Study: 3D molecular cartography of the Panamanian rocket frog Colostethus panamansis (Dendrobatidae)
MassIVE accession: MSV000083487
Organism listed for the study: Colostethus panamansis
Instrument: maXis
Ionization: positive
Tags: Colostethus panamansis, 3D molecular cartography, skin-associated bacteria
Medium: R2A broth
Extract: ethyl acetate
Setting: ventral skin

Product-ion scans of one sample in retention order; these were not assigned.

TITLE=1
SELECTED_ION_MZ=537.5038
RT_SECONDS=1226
Peak,m/z,Rel. Int.
1,140.0666,113
2,159.0149,46
3,211.0338,43
4,216.9252,45
5,251.0347,87
6,252.0365,36
7,264.8557,45
8,270.8746,35
9,281.2975,197
10,282.2791,1000
11,283.2836,240
12,299.3023,180
13,300.9774,38
14,309.2942,39
15,352.2561,57
16,480.9798,36
17,495.2531,39
18,508.9339,37

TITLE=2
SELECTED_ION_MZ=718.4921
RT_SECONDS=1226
Peak,m/z,Rel. Int.
1,97.1002,28
2,109.1024,70
3,121.0999,35
4,123.1138,27
5,135.1173,40
6,140.0653,48
7,221.2237,33
8,239.2359,30
9,253.2563,27
10,265.2528,82
11,266.2508,61
12,313.2707,50
13,339.2902,34
14,575.4970,25
15,577.5167,1000
16,578.4742,29
17,578.5246,541
18,579.5256,104

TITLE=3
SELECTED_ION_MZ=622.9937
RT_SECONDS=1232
Peak,m/z,Rel. Int.
1,125.9913,59
2,289.9439,88
3,290.9300,57
4,331.9557,102
5,351.9616,87
6,391.9748,57
7,393.9684,233
8,413.9744,144
9,415.9722,150
10,455.9878,232
11,457.9839,72
12,475.9916,246
13,477.9894,356
14,478.9845,83
15,540.0056,1000
16,541.0070,148
17,558.0186,362
18,559.0160,62

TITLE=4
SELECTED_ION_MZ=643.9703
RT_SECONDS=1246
Peak,m/z,Rel. Int.
1,206.9178,524
2,217.0706,592
3,241.0222,503
4,318.9655,497
5,348.7974,653
6,353.9640,531
7,374.8077,885
8,383.8255,850
9,394.7838,660
10,418.8529,673
11,455.9852,503
12,458.2977,660
13,461.7237,572
14,493.3431,877
15,509.7985,1000
16,528.9661,701
17,567.7166,517
18,582.7123,551

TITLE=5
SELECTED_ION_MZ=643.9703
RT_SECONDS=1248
Peak,m/z,Rel. Int.
1,116.9977,375
2,248.8655,238
3,249.0147,354
4,255.0089,238
5,321.9564,332
6,385.9316,318
7,418.9673,242
8,427.0072,282
9,448.6776,274
10,464.2258,285
11,477.3527,256
12,505.1605,260
13,511.7388,271
14,512.9813,253
15,550.6605,278
16,591.8105,278
17,592.9424,249
18,602.0189,1000

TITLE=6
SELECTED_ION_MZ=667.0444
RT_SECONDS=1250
Peak,m/z,Rel. Int.
1,147.9529,47
2,459.7727,50
3,488.8711,48
4,519.2188,56
5,526.9517,57
6,540.0079,149
7,540.0516,52
8,544.2939,52
9,547.6362,45
10,553.5648,49
11,558.0150,114
12,562.2205,46
13,570.7469,55
14,590.6675,57
15,602.0338,49
16,622.0292,1000
17,623.0379,298
18,624.0209,56

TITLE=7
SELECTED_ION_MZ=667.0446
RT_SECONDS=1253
Peak,m/z,Rel. Int.
1,161.9002,42
2,175.0395,41
3,220.9345,41
4,227.0116,46
5,248.9317,53
6,300.9398,50
7,518.9150,42
8,525.6594,42
9,527.0602,63
10,540.0078,96
11,541.0114,49
12,547.1513,42
13,549.7492,44
14,558.0252,135
15,558.8135,49
16,602.0283,51
17,622.0308,1000
18,623.0363,181

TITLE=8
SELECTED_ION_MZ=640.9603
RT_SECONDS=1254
Peak,m/z,Rel. Int.
1,197.1271,418
2,205.0073,439
3,335.0645,428
4,373.2199,367
5,405.4284,413
6,418.4072,388
7,433.3922,469
8,437.4029,434
9,468.7250,469
10,476.8431,377
11,490.7159,388
12,493.9438,393
13,499.8440,418
14,569.7443,367
15,572.2566,413
16,580.9258,377
17,602.0231,806
18,622.0292,1000

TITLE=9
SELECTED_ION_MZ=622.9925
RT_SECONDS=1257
Peak,m/z,Rel. Int.
1,267.9430,46
2,269.9384,52
3,287.9485,46
4,289.9435,67
5,290.9282,58
6,331.9547,127
7,351.9598,85
8,393.9706,231
9,413.9759,157
10,415.9713,142
11,455.9869,209
12,457.9824,54
13,475.9923,243
14,477.9893,405
15,478.9880,60
16,540.0051,1000
17,541.0081,100
18,558.0166,333
